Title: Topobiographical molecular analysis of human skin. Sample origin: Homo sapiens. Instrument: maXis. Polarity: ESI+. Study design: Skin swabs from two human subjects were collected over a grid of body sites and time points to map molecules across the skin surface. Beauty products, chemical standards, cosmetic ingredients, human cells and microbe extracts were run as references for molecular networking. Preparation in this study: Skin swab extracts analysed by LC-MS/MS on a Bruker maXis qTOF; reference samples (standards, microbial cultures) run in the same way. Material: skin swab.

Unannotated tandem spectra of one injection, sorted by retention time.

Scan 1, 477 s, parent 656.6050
133.0866 13
177.1119 14
221.1367 8
265.1640 7
269.2823 5
309.1902 5
313.3089 12
353.2132 5
357.3362 13
358.3448 7
415.2508 16
639.5043 100
640.5107 47
641.5111 9

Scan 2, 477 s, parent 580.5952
95.0870 12
250.2499 13
262.2526 57
263.2437 23
280.2664 25
300.2881 12
309.2084 15
532.5109 22
533.5172 12
544.5089 49
545.5137 13
562.5164 100
563.5272 33
564.5263 22

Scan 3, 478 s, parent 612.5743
133.0857 14
177.1118 16
221.1373 5
225.2571 3
265.1635 6
269.2807 3
313.3092 12
314.3144 4
357.3352 9
358.3433 4
371.2274 16
595.4775 100
596.4807 37
597.4855 9

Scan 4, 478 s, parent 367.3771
105.0725 3
111.1163 4
125.1316 3
131.0849 7
133.1027 9
145.0997 8
147.1147 6
159.1182 6
199.1537 3
243.0985 7
247.2435 4
255.2137 4
261.2576 3
365.1353 100

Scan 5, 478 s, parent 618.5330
109.0718 37
171.1189 42
177.1164 39
178.1154 41
254.2180 39
267.2455 41
282.2796 49
365.1355 44
375.1808 44
538.4510 39
598.4919 100
600.5706 41
614.5456 46
616.5645 56

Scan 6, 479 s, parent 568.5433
133.0858 12
177.1119 12
221.1375 6
225.2566 2
265.1644 3
283.1737 2
309.1914 2
313.3106 12
327.2016 16
328.2027 2
357.3359 8
551.4515 100
552.4552 28
553.4573 8

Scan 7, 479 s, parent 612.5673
117.0946 12
154.1608 12
177.1134 24
205.1063 12
221.1350 18
249.1741 12
309.1870 17
313.3124 24
358.3385 16
371.2267 26
595.4774 100
596.4780 45
597.4753 14
609.4741 13

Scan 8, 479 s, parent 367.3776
117.0710 5
120.0870 3
149.1366 3
153.1626 2
159.1164 3
160.1200 3
183.0987 3
194.8282 2
213.1587 2
219.0147 2
241.1996 2
259.2548 2
365.0890 4
365.1363 100

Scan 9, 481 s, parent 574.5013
95.0882 29
101.0597 31
153.1233 36
257.1909 30
261.1135 91
274.0031 31
329.2524 30
337.1049 100
338.1149 50
365.1336 69
385.1869 33
571.2748 36
571.3793 33
572.3665 30

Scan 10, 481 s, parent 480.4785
133.0858 16
177.1137 3
195.1239 3
221.1355 3
225.2607 4
239.1482 34
240.1521 5
313.3101 8
357.3371 4
419.3757 3
463.3984 100
464.4030 32
465.4041 7
466.3987 2

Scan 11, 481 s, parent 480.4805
133.0858 13
134.0881 1
151.0968 2
177.1116 11
195.1214 2
239.1485 26
240.1508 3
313.3094 7
357.3374 3
375.3478 2
419.3720 3
463.3993 100
464.4014 35
465.4043 6

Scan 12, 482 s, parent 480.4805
133.0854 20
151.0976 2
177.1114 9
195.1228 2
221.1376 2
239.1494 26
240.1522 2
269.2835 1
313.3104 6
357.3356 3
419.3750 2
463.3995 100
464.4034 28
465.4038 5

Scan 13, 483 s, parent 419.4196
107.0722 20
127.1456 24
133.0857 58
134.0917 16
141.1619 27
151.0930 27
165.1303 15
177.1117 26
195.1229 100
196.1253 38
225.2595 23
269.2157 16
313.3104 33
331.3184 15

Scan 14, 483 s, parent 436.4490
133.0857 12
134.0898 2
151.0974 2
153.0975 1
177.1108 5
178.1152 2
195.1225 35
196.1254 4
225.2548 3
313.3096 4
357.3347 2
419.3735 100
420.3759 25
421.3789 5

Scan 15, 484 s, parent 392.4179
107.0685 5
111.1164 3
127.1455 3
133.0854 28
150.8265 3
151.0960 100
152.1010 8
155.1803 4
225.2559 8
313.3067 9
314.3061 4
375.2969 3
375.3471 99
376.3491 28

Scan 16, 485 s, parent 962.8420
173.1553 100
231.1955 31
233.1752 25
290.2479 28
307.1473 31
337.1121 39
339.2987 25
350.9857 28
366.1315 31
367.1518 30
483.3757 28
493.3410 26
613.5059 26
945.6859 28

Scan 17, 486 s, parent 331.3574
105.0341 38
106.0383 4
107.0713 11
109.0989 5
128.1468 6
149.0596 100
150.0629 21
156.1819 5
200.0021 5
201.1651 5
316.2850 6
319.7137 6
329.2927 7

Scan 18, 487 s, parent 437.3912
119.0867 67
121.0979 67
161.0977 88
185.0920 67
187.1512 100
195.1225 70
198.1392 60
199.1452 90
213.1633 65
226.1755 60
233.1297 60
239.1456 92
355.2863 62
420.3371 65

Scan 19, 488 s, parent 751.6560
115.1150 47
117.0912 54
122.0691 35
146.9834 35
161.1305 41
174.1610 76
227.0136 35
323.2285 49
337.1086 66
365.1264 81
465.3958 38
743.5558 54
748.5314 100
749.4101 66

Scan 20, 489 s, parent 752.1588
115.1094 100
173.1540 76
231.1244 33
233.1875 43
265.1240 32
265.2309 32
337.1089 33
369.2549 36
513.3582 37
737.6320 43
743.5620 38
744.0543 42
749.4968 48
749.5810 39

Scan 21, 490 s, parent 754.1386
115.1111 11
117.0914 19
173.1528 18
175.1317 6
233.1693 8
337.1004 7
395.3285 7
539.4389 6
743.5580 11
750.3839 8
751.4949 7
751.5724 100
752.0711 80
752.5717 45

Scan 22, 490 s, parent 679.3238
155.0633 4
253.2900 4
283.2595 7
337.1042 51
338.1094 5
365.1355 100
366.1385 29
367.1407 6
429.2504 4
497.3948 5
598.4927 5
644.5515 4
676.6083 9
677.4533 4

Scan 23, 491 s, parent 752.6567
95.0940 51
115.1122 100
116.1156 56
117.0890 78
173.1545 73
243.1721 47
311.2227 64
365.1348 64
548.7750 47
743.5368 49
749.5703 54
750.4530 54
750.6428 64
751.0757 56

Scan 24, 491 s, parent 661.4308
195.0583 52
239.0908 100
240.0876 63
243.1197 74
265.1069 56
269.2483 61
303.1878 44
467.3663 55
541.4057 74
542.4067 66
557.3813 47
581.3974 73
608.4832 45
659.4820 81

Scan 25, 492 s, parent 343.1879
105.0335 24
123.1149 8
139.1127 9
163.0062 9
163.0750 100
164.0770 12
165.0919 9
340.3968 5
341.1436 7
341.2280 7

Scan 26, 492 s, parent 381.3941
105.0696 57
107.0843 61
111.1155 53
131.0852 52
133.1010 95
145.1017 82
146.1024 53
151.1515 60
159.1161 100
173.1335 69
233.2230 55
241.1942 61
261.2554 82
275.2667 74

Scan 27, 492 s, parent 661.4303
214.1544 28
239.0854 42
265.1031 34
283.1172 28
283.2569 32
313.2738 32
361.2603 32
397.3314 30
467.3718 41
525.3865 29
541.4120 100
542.4083 32
658.4965 39
659.4839 61

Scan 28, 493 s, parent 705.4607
106.0345 12
163.0752 16
185.0491 9
239.0896 13
309.2746 10
343.1498 11
365.1339 100
366.1378 23
367.1350 12
541.4125 9
585.4341 19
586.4290 11
587.4309 11
702.4892 11

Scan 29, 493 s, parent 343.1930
105.0333 39
106.0342 7
141.1109 5
162.8971 6
163.0468 5
163.0757 100
164.0798 16
165.0791 5
240.2293 6
301.0623 5
301.2090 5
323.2894 6
324.2339 6
340.3966 6

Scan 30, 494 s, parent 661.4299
142.9393 24
195.0521 19
239.0848 26
265.0947 19
288.1525 19
295.1951 17
295.2771 21
451.4032 22
541.4084 100
542.4119 34
550.4062 19
582.4106 17
659.4051 26
659.4718 19

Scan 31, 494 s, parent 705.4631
126.9454 10
142.9384 23
175.0768 11
239.0864 14
262.0764 11
265.0962 10
283.2558 16
365.1368 100
366.1385 16
453.2766 13
585.4328 59
586.4396 41
587.4439 20
702.4661 11

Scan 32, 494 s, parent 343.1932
105.0338 32
105.0560 5
106.0378 10
115.0553 6
124.9483 5
163.0753 100
164.0796 13
206.1161 7
229.2690 8
279.2411 6
285.2773 5
289.1761 5
327.2230 5
341.2683 5

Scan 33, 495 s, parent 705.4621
123.9325 9
175.1557 8
212.0500 9
249.2274 8
265.1023 12
329.2078 9
361.2665 9
365.1371 100
366.1371 27
449.3145 9
585.4308 38
586.4344 10
601.4263 10
703.4678 8

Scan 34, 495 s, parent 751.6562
115.1109 8
117.0930 8
173.1548 14
231.1974 8
337.1205 9
365.1318 6
670.5321 6
737.6403 6
743.0549 8
744.5724 8
744.6918 6
748.4745 8
749.4075 100
749.5448 6

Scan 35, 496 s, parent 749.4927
115.1069 44
173.1533 75
231.1951 52
269.7198 29
298.7367 66
327.7580 35
365.1307 29
463.3477 25
629.4565 100
630.4639 48
743.5635 37
746.5533 25
747.4532 25
747.6726 34

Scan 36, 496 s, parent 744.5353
173.1534 29
231.1926 22
239.0842 11
307.2450 12
309.2731 12
366.1468 13
407.2934 11
429.2750 9
629.4606 15
647.4689 100
648.4666 39
649.4757 12
663.4230 12
663.4609 10

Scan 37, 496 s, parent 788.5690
109.0947 8
175.1373 8
185.1546 8
225.1153 9
281.1449 8
309.2032 9
309.2765 16
337.1066 9
475.3933 8
658.3803 8
691.4947 100
692.4982 37
786.5983 10
788.5771 9

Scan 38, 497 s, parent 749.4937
115.1118 27
173.1543 100
175.1319 35
231.1953 74
233.1743 57
243.1744 36
269.7163 52
289.2374 24
309.2795 28
347.2765 26
405.3217 42
629.4539 33
743.5574 34
746.6456 31

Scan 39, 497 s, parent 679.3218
155.1004 3
267.7171 3
279.1748 3
283.2663 5
337.1037 47
338.1093 14
363.4430 3
365.1359 100
366.1374 18
367.1418 4
523.4105 4
598.4947 4
647.4725 3
676.4818 4

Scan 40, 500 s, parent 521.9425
115.1119 44
173.1547 52
214.1557 21
231.1955 30
269.7211 22
347.2827 20
510.8895 76
511.3917 79
511.8872 32
513.3624 100
513.8693 41
519.4079 49
519.9009 55
520.4069 25

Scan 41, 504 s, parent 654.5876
109.0676 7
186.1298 5
226.9536 6
269.2351 10
337.1035 100
338.1068 42
339.1071 12
345.2061 5
411.3643 6
512.4058 7
527.8776 6
620.6279 6
640.5672 6
652.5809 14

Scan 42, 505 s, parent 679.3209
123.1170 3
156.0949 3
283.2573 6
307.2221 3
337.1041 56
338.1082 14
338.3398 5
365.1351 100
366.1415 28
367.1471 4
535.4468 3
676.4661 5
676.5898 4
677.6041 3

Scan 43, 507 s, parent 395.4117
117.0698 27
133.1012 57
145.1006 90
147.1158 32
159.1166 100
173.1301 27
187.1469 36
213.1652 31
241.1946 31
275.2706 32
289.2864 30
301.2849 32
315.3060 34
393.3035 32

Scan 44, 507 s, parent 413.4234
105.0724 16
111.1138 16
119.0860 19
131.0851 21
143.0809 16
147.1120 15
159.1130 37
171.1151 18
178.1312 23
199.1489 16
235.2415 20
395.3661 100
396.3734 30
411.3655 17

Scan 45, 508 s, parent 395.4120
105.0696 30
107.0848 22
133.1015 57
145.1009 76
147.1163 27
157.0994 26
159.1155 100
161.1336 22
173.1320 41
241.1952 29
255.2106 28
275.2725 31
289.2903 28
393.2971 22

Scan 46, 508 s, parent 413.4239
105.0693 10
109.1019 9
159.1169 29
161.1310 12
235.2427 10
241.1951 8
247.2428 12
255.2140 11
273.2207 9
301.1404 9
353.3176 9
395.3663 100
396.3707 25
411.3621 28

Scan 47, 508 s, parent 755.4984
173.1773 5
175.1268 5
214.1554 10
241.1957 9
272.6996 10
294.2190 8
298.7381 7
357.1591 6
365.1361 100
366.1402 24
387.2802 7
390.2608 6
751.5724 16
752.0745 18

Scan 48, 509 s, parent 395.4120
105.0693 33
111.1160 25
117.0698 21
133.1004 45
145.1009 100
147.1169 30
157.1003 21
159.1149 47
161.1302 23
173.1320 29
199.1474 27
241.1918 21
255.2097 19
287.2723 21

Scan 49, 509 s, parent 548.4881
115.0725 15
115.1115 22
118.0941 17
173.1532 25
231.1935 24
239.2359 18
277.2147 17
295.2202 14
539.9100 100
540.4139 93
540.9193 34
542.3897 18
542.8982 16
543.4019 16

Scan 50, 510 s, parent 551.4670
173.1553 38
174.1554 23
330.2334 30
539.9120 79
540.4186 62
540.9138 47
542.3887 56
542.8917 34
548.4275 34
548.5060 29
548.9288 100
549.4328 31
549.5103 24
549.9258 28

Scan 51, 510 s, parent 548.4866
115.1112 13
173.1538 33
175.1310 12
231.1937 12
233.1700 17
269.7185 29
277.2131 14
327.7552 13
539.9116 100
540.4132 53
540.9121 28
541.4166 16
542.3890 31
543.3952 20

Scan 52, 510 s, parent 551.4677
115.1125 28
117.0903 18
173.1536 32
295.2247 19
539.9102 50
540.4143 66
540.9091 24
542.3917 50
542.8929 58
543.3872 27
548.4238 45
548.9283 100
549.4276 21
549.9380 20

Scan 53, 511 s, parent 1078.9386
147.1039 66
191.1051 60
211.1303 63
289.2292 100
295.1063 54
304.1960 54
319.1911 60
339.1522 54
394.9134 57
606.4688 60
646.3849 54
818.8951 57
1062.7883 77
1076.8324 71

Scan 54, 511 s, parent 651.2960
125.0951 3
215.1223 4
215.1682 3
223.1684 3
231.0578 3
309.2766 3
332.1981 3
337.1055 100
338.1081 39
339.1057 11
365.1416 4
614.4272 3
648.4873 4
648.9656 3

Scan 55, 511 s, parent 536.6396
93.0750 32
113.0656 26
113.0868 27
115.1117 100
159.1403 33
173.1554 63
183.2009 27
231.1959 42
284.2918 35
319.2444 29
445.2693 27
482.3752 27
499.8633 32
517.4763 27

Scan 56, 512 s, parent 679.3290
141.0636 2
205.1182 2
283.2628 14
284.2681 4
337.1053 59
338.1078 12
339.1026 3
365.1346 100
366.1396 25
367.1378 5
441.2630 2
641.6819 2
676.6063 3
677.6095 8

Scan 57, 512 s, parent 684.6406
133.0899 16
177.1100 14
337.1029 27
338.1148 15
366.1388 14
367.1454 18
368.1442 15
415.2493 17
579.4807 14
667.5385 100
668.5350 32
681.4558 14
681.5707 20
682.5762 15

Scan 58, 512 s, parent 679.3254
151.0782 3
173.1590 3
246.2202 3
248.8291 3
253.1414 3
283.2655 14
284.2690 6
337.1053 92
338.1075 14
339.1075 4
365.1367 100
366.1387 25
367.1404 4
677.6120 6

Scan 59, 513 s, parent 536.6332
115.1172 17
117.0925 30
177.1323 17
195.1587 22
206.1705 22
221.1356 17
225.1064 18
231.1930 30
264.2668 18
284.2919 100
285.2962 18
289.1931 18
337.1269 20
491.4088 17

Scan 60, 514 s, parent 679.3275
93.0671 3
161.1457 3
283.2622 18
284.2640 4
300.2315 3
335.1583 3
337.1040 68
338.1056 10
339.1045 3
365.1350 100
366.1385 36
443.8441 3
676.6136 6
677.6083 8

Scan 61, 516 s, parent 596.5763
117.0911 11
133.0843 14
177.1121 18
283.1457 10
297.3252 10
327.2013 41
337.1026 10
385.3681 13
564.4945 10
578.5069 8
579.4816 100
580.4843 50
581.4962 11
594.4936 8

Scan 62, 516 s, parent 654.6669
96.0816 8
125.0996 8
169.1971 8
173.1492 8
231.1244 7
245.1512 9
280.2728 9
315.1968 9
337.1042 100
338.1081 38
339.1102 17
636.5907 9
637.6053 10
651.4668 9

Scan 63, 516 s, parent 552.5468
191.1162 7
214.1545 6
214.1836 6
221.1445 8
265.1650 6
277.1851 6
283.1748 8
315.2992 6
341.3387 9
448.4344 6
530.4531 6
535.4548 100
536.4578 16
537.4629 7

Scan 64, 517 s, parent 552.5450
133.0845 20
173.1629 7
177.1108 9
183.1310 7
221.1395 9
283.1789 7
284.1870 8
299.2538 9
341.3419 11
385.3595 14
532.5045 9
535.4579 100
536.4594 32
537.4650 11

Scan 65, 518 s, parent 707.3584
153.0913 4
244.1901 5
283.2646 4
309.2838 4
365.1357 100
366.1393 24
509.4174 4
624.5029 4
702.9606 4
703.6145 6
704.5945 7
704.6331 7
705.4572 5
705.5908 7

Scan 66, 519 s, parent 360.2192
104.0984 2
105.0332 33
106.0349 4
107.0381 2
131.0851 2
143.9952 2
163.0756 100
164.0770 14
297.2245 2
327.2052 2
343.1517 2

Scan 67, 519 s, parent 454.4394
101.0637 11
121.0608 11
136.1109 9
142.1189 10
175.0216 9
196.1366 11
210.1550 9
370.8186 9
418.3681 16
421.3734 10
436.3781 100
437.3846 14
451.3739 11
452.4799 16

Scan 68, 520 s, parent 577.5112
117.0926 16
173.1542 24
231.1937 27
233.1729 21
243.1726 20
262.1112 15
269.7166 20
347.2780 16
365.1331 24
568.9321 100
569.4348 51
569.9327 37
570.4418 24
571.4150 39

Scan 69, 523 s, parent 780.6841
115.1110 40
117.0916 49
173.1536 33
231.1993 33
233.1755 91
239.1644 28
241.2167 29
290.2425 28
337.1045 100
338.1057 41
365.1404 48
465.3680 46
772.0750 40
777.6021 39

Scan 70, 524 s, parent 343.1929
105.0325 28
106.0379 12
112.0869 10
115.0768 9
163.0746 100
164.0783 20
233.1603 9
240.2264 9
251.2375 7
266.2585 9
291.2358 7
307.1955 10
314.2270 7
340.3932 5

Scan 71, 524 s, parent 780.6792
115.1115 100
175.1329 39
231.1905 45
233.1724 40
263.2046 44
337.1039 84
355.2755 35
356.0667 34
365.1359 71
466.3658 42
509.4312 33
776.6135 34
778.5707 57
778.6703 100

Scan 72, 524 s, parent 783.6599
115.1131 16
117.0902 16
173.1533 30
174.1532 17
298.7384 17
337.1036 15
365.1382 26
366.1305 15
471.2969 17
780.0741 14
780.5941 75
781.0954 100
781.5901 65
782.0930 30

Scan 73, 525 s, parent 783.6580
173.1522 15
231.1984 15
233.1756 35
291.2112 15
337.1048 14
365.1335 30
369.2612 16
371.2439 12
465.3664 12
501.3408 13
780.5944 92
781.0971 100
781.5912 85
782.0936 57

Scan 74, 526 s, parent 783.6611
115.1111 14
117.0903 21
173.1511 17
175.1320 10
298.7416 12
338.1169 13
365.1370 28
367.1330 9
772.0731 21
772.5701 11
780.5931 100
781.0922 98
781.5939 82
782.0927 17

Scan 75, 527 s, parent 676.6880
105.0337 4
121.1045 3
123.0796 4
261.1215 4
283.2629 30
284.2653 4
337.1038 66
338.1083 15
339.1085 4
365.1350 100
366.1414 16
367.1482 4
674.5026 6
674.5985 4

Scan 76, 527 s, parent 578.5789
173.1519 41
214.1526 19
227.2046 15
231.1951 21
243.2082 18
260.2370 32
261.1085 15
267.1539 15
337.1005 27
347.2774 21
365.1362 18
396.3514 18
560.5035 100
561.5020 32

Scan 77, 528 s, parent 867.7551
117.0908 100
173.1511 64
185.1358 39
231.2013 70
233.1754 36
255.2276 39
375.2427 36
603.4666 36
733.5463 40
749.6437 34
863.5936 39
865.6356 41
865.6931 63
866.1469 36

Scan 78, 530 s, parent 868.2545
115.1106 68
117.0895 64
173.1515 49
175.1295 57
231.1962 100
283.2593 40
291.2107 36
365.1307 62
429.2762 49
430.2809 54
596.4678 36
776.5602 36
865.6813 39
866.6393 54

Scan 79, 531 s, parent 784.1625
115.1129 16
117.0916 8
173.1526 18
231.1937 11
233.1780 10
289.2417 6
365.1357 29
366.1408 7
371.2327 6
774.5590 6
780.5926 53
781.0935 100
781.5953 89
782.0939 22

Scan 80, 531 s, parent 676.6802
261.1074 4
283.2624 29
284.2656 4
327.0782 4
337.1026 43
338.1083 7
365.1357 100
366.1384 10
383.1414 7
384.1391 4
439.2048 6
495.2617 5
663.4450 9
674.5769 6

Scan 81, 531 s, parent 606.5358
115.1142 31
157.1227 27
173.1528 38
175.1322 45
261.1061 41
262.1186 28
267.1546 39
337.0957 38
365.1353 83
366.1413 35
597.9589 100
598.4550 86
603.4701 29
604.5507 32

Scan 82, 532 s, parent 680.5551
327.0777 21
337.1041 72
338.1090 20
365.1356 100
366.1385 38
383.1406 30
439.2038 31
440.2033 11
495.2664 16
496.2649 11
663.4535 56
664.4566 33
665.4550 14
677.6063 9

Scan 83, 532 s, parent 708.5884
109.0615 7
327.0765 15
365.1345 100
366.1382 33
367.1400 8
383.1365 27
439.2005 22
440.2115 5
495.2637 20
496.2706 8
663.4563 30
664.4481 8
665.4667 6
706.6055 5

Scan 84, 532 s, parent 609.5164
115.1105 16
243.1799 13
285.2238 13
347.2747 15
423.3625 100
424.3669 43
597.9480 25
598.4558 54
598.9494 18
600.9280 15
606.4680 74
606.9662 49
607.4677 37
607.9796 30

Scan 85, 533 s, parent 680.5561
283.2614 14
327.0766 25
337.1048 48
338.1062 14
365.1369 89
366.1385 25
383.1419 44
384.1437 14
439.2019 38
440.2070 18
495.2642 12
663.4556 100
664.4566 47
665.4598 11

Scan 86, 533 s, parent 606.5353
115.1101 59
117.0900 32
173.1538 79
231.1962 22
270.2188 21
327.7597 22
365.1374 37
423.3650 22
597.9546 100
598.4550 44
598.9589 37
600.4346 45
600.9355 32
604.5500 23

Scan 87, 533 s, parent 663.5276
133.0916 15
251.0458 32
272.1995 25
309.2867 15
327.0777 71
328.0877 16
383.1415 100
384.1440 24
439.2038 61
446.3237 17
607.3918 84
608.3998 32
621.3759 17
663.5323 16

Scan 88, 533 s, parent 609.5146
115.1124 27
117.0902 14
173.1525 44
269.7317 12
272.1897 14
423.3589 68
424.3640 25
597.9573 33
598.4559 39
600.4329 39
600.9354 15
606.4696 100
606.9693 89
607.4726 88

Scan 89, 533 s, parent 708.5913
327.0787 9
365.1345 100
366.1407 24
367.1453 5
383.1381 28
384.1418 8
439.2034 25
440.2069 7
495.2596 27
496.2675 7
663.4499 56
664.4573 21
665.4661 11
708.5851 13

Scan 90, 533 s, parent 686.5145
227.1638 65
281.2497 91
297.2797 84
329.3058 81
337.1053 58
365.1272 81
385.1490 88
440.2059 81
603.4817 70
665.4634 72
666.4573 100
682.5715 65
683.5733 65
684.8269 60

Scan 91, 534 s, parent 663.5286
251.0472 33
269.2401 14
327.0771 95
328.0807 20
383.1422 100
384.1440 16
385.1486 14
439.2049 41
440.2003 19
495.2603 22
551.3253 15
607.3929 43
608.3979 22
609.3992 15
